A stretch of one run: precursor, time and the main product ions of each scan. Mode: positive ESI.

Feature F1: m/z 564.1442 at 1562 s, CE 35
up to 8%: 554.242 550.409 548.672 548.062 535.729 527.177 517.443 503.031 442.293 398.289 330.085 311.268 | 8 to 33%: 552.169 546.138 545.112 543.612 542.654 528.529 519.195 476.832 475.954 462.832 462.047 439.011 435.174 420.904 402.291 353.272 247.211 | over 33%: 536.739 534.586 471.651 434.328 416.191 401.406 329.123

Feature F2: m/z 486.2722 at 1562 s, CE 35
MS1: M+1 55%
8 to 33%: 306.215 | over 33%: 350.123

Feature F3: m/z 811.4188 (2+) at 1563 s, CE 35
up to 8%: 1222.568 1221.584 1066.525 1065.481 801.714 794.047 793.089 727.717 681.092 666.554 | 8 to 33%: 1165.580 1164.554 788.618 787.861 737.479 722.671 665.864 | over 33%: 736.552 680.101

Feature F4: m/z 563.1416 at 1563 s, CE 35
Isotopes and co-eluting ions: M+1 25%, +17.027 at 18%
up to 8%: 538.050 466.124 461.923 432.921 395.104 383.834 375.284 | 8 to 33%: 553.602 549.143 547.035 544.244 542.387 534.524 531.051 527.091 519.203 516.921 502.037 475.251 471.072 469.928 439.130 431.305 421.008 416.392 371.113 353.185 311.143 247.201 235.111 177.172 | over 33%: 545.097 533.535 434.279 401.452 329.142

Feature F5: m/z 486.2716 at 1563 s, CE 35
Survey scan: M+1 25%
8 to 33%: 306.210 | over 33%: 350.114

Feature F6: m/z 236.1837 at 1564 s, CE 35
8 to 33%: 166.155 | over 33%: 87.098 86.105

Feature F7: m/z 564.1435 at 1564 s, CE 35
8 to 33%: 548.534 547.778 547.040 543.223 542.620 537.643 536.387 534.908 520.210 517.913 515.719 508.773 504.023 503.102 501.152 488.537 476.661 471.802 467.668 462.677 440.117 435.318 417.177 402.371 395.103 383.097 341.010 330.083 247.031 | over 33%: 546.107 545.089 534.263 434.220 416.251 401.255 329.093

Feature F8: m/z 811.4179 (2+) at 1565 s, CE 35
up to 8%: 1222.694 1166.510 994.440 793.806 789.139 737.973 727.648 308.290 | 8 to 33%: 1221.612 1165.537 1164.499 1066.535 1065.516 802.101 793.136 723.489 722.601 681.037 666.451 665.843 | over 33%: 788.129 737.067 736.391 680.066

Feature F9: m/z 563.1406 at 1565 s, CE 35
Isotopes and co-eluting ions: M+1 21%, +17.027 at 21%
up to 8%: 554.351 | 8 to 33%: 551.847 550.198 544.378 543.325 542.378 534.300 532.178 531.291 527.052 519.358 518.442 516.722 506.118 501.979 475.359 473.039 471.488 462.322 439.087 434.335 421.114 416.271 401.318 395.112 371.192 353.074 350.090 311.294 247.069 235.068 177.129 | over 33%: 549.012 545.254 533.551 329.152

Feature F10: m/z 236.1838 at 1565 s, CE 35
8 to 33%: 166.158 | over 33%: 86.100

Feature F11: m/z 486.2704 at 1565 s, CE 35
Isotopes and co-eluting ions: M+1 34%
8 to 33%: 306.210 | over 33%: 350.147

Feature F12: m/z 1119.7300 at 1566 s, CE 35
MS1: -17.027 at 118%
8 to 33%: 1098.675 1087.436 1084.689 1069.996 1067.941 1062.115 1034.165 1029.550 1008.104 973.216 960.600 933.932 909.298 876.746 869.301 847.169 845.833 834.373 787.465 727.244 659.389 637.391 608.154 592.800 557.314 517.196 446.798 422.208 | over 33%: 1100.554 1088.702 1059.589 996.087 919.218 844.244 837.824 707.387

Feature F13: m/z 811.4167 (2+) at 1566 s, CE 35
up to 8%: 1221.598 1066.509 1065.453 794.118 793.211 723.098 722.434 665.778 | 8 to 33%: 1165.483 1164.460 788.581 787.865 737.487 680.985 666.522 | over 33%: 736.602 680.074

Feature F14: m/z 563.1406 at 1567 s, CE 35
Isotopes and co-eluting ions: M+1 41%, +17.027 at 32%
8 to 33%: 553.422 542.721 542.092 536.755 531.287 522.603 519.240 517.108 509.349 506.344 502.989 501.946 498.688 476.278 439.156 433.943 432.355 421.005 401.204 400.292 395.090 371.088 353.194 343.323 339.953 311.252 205.072 | over 33%: 549.018 545.187 544.169 534.524 533.684 475.263 416.321 329.152 246.937

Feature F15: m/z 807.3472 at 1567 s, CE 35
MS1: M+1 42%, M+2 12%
8 to 33%: 775.153 613.124 492.200 | over 33%: 645.059

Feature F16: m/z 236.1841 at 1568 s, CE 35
8 to 33%: 166.066 | over 33%: 87.113 86.107

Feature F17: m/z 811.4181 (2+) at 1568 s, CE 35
up to 8%: 1222.593 1221.574 1065.434 994.451 794.032 793.230 788.597 666.715 | 8 to 33%: 1165.626 1164.571 801.677 787.927 737.494 722.987 681.006 665.878 | over 33%: 736.605 680.058

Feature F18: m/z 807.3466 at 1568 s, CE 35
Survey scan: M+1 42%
8 to 33%: 775.188 613.182 492.243 | over 33%: 645.089

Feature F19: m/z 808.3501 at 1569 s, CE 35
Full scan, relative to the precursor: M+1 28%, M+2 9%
8 to 33%: 776.174 775.216 614.115 613.159 493.136 492.123 | over 33%: 646.099 645.101

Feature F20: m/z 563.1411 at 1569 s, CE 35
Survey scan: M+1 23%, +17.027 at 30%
8 to 33%: 553.992 546.911 544.375 540.363 531.218 526.652 518.895 517.066 507.082 506.123 503.274 502.083 499.216 473.139 469.392 462.269 438.994 434.273 420.919 416.146 401.367 400.251 395.232 340.133 339.156 311.270 235.119 205.106 177.150 | over 33%: 549.256 545.132 534.283 533.469 475.419 329.092 247.013

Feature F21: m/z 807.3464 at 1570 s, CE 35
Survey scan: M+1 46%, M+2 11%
8 to 33%: 775.167 613.056 492.194 | over 33%: 645.065

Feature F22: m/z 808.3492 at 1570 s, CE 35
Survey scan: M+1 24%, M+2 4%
up to 8%: 493.191 | 8 to 33%: 776.284 775.160 646.168 614.152 613.111 492.162 | over 33%: 645.103

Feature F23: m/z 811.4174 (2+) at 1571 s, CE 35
up to 8%: 1166.635 1066.516 994.486 794.070 788.925 728.156 666.987 | 8 to 33%: 1222.562 1221.562 1165.557 1164.594 1065.544 801.742 793.055 788.104 722.614 681.049 666.074 | over 33%: 737.086 736.323 680.102

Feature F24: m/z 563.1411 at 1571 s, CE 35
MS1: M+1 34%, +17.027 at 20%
up to 8%: 527.055 374.930 | 8 to 33%: 554.006 553.266 551.290 549.224 546.707 542.715 534.973 532.698 522.033 519.536 518.561 516.998 509.020 503.280 501.887 479.781 475.361 473.152 443.300 438.943 434.216 421.135 416.271 401.384 395.235 353.177 311.258 247.044 235.132 | over 33%: 545.231 544.431 534.269 533.569 329.151

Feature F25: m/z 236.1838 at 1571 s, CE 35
8 to 33%: 166.135 | over 33%: 87.121 86.103

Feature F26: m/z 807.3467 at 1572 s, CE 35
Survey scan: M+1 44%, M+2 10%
8 to 33%: 775.090 613.086 492.144 | over 33%: 645.095

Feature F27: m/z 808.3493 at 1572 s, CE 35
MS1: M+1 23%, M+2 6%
up to 8%: 776.294 614.239 | 8 to 33%: 775.133 646.127 613.185 492.190 | over 33%: 645.116

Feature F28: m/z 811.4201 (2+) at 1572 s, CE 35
up to 8%: 1166.636 1066.551 994.508 788.959 723.558 | 8 to 33%: 1222.602 1221.480 1165.561 1164.572 1065.551 801.738 793.824 793.099 788.078 728.081 722.718 666.077 | over 33%: 737.062 736.307 680.527 679.836

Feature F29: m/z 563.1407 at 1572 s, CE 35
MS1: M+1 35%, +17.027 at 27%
8 to 33%: 542.431 541.830 535.085 532.237 531.325 527.371 525.969 519.283 518.308 517.246 503.290 498.908 480.829 476.001 475.244 473.068 471.651 434.320 421.012 400.472 395.125 370.763 353.135 341.123 339.058 311.157 290.863 247.033 177.144 | over 33%: 549.201 545.294 544.443 534.172 533.263 438.933 329.095

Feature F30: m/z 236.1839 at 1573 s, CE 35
8 to 33%: 166.150 | over 33%: 87.092 86.086

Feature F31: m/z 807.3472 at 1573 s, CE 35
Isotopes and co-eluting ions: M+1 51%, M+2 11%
8 to 33%: 775.203 613.121 492.261 | over 33%: 645.148

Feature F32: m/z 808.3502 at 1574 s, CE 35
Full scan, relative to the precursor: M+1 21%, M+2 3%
up to 8%: 493.245 | 8 to 33%: 776.289 775.129 614.270 613.129 492.133 | over 33%: 646.125 645.096

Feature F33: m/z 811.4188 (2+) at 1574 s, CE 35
up to 8%: 1222.634 1221.565 1065.443 801.778 793.993 793.133 789.139 727.755 723.572 | 8 to 33%: 1165.490 1164.496 788.114 737.471 722.659 680.563 679.912 666.113 | over 33%: 736.605

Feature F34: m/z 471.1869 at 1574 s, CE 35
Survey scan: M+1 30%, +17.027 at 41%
up to 8%: 443.922 439.925 435.218 412.715 409.158 400.280 399.431 384.915 384.252 369.294 366.748 355.165 345.146 337.266 307.275 264.951 208.194 | 8 to 33%: 457.186 456.199 441.049 438.914 429.942 427.200 424.938 415.124 411.342 388.999 376.866 351.032 333.165 327.147 309.204 280.990 | over 33%: 462.150 454.827 453.043

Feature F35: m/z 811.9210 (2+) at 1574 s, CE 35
up to 8%: 1166.524 1066.525 1065.510 802.216 793.452 665.958 | 8 to 33%: 1222.585 1165.547 1164.649 794.094 788.557 722.906 681.058 666.572 | over 33%: 737.520 736.794 680.294

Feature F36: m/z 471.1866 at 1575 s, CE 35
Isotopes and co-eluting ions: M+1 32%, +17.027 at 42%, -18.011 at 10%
up to 8%: 382.927 380.102 325.809 229.216 | 8 to 33%: 461.250 457.030 453.773 443.212 441.449 434.328 429.186 428.206 427.188 426.097 413.084 410.924 407.331 405.087 402.392 397.374 385.304 353.313 343.372 341.175 291.245 283.893 261.006 237.153 234.802 223.277 | over 33%: 462.302 455.996 454.974 452.866 435.013 309.181

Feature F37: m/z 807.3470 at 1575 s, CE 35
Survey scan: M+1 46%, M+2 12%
8 to 33%: 775.152 613.204 492.180 | over 33%: 645.110

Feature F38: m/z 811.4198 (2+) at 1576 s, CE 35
up to 8%: 1222.578 1221.581 1066.432 1065.465 994.451 801.988 793.214 727.749 665.734 | 8 to 33%: 1165.567 1164.536 788.606 787.831 737.505 722.613 680.967 666.487 | over 33%: 736.571 680.107

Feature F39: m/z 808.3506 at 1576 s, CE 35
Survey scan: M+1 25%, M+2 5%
up to 8%: 790.161 628.230 | 8 to 33%: 775.409 613.176 493.179 492.128 | over 33%: 776.263 646.130 645.246 614.233

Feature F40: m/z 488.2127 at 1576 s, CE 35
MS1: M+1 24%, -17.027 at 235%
up to 8%: 469.707 416.391 350.087 333.149 288.328 189.229 187.020 | 8 to 33%: 470.527 434.473 399.204 351.162 291.050 273.231 270.820 255.167 247.084 231.090 145.014 | over 33%: 452.818 435.095 417.074 306.953 289.007 163.053

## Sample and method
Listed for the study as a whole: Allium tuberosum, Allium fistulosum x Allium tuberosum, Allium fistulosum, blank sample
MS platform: LTQ-FT (Thermo Fisher Scientific)
Run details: organism: Allium tuberosum; cultivar: Kinumidori; tissue: leaf
Data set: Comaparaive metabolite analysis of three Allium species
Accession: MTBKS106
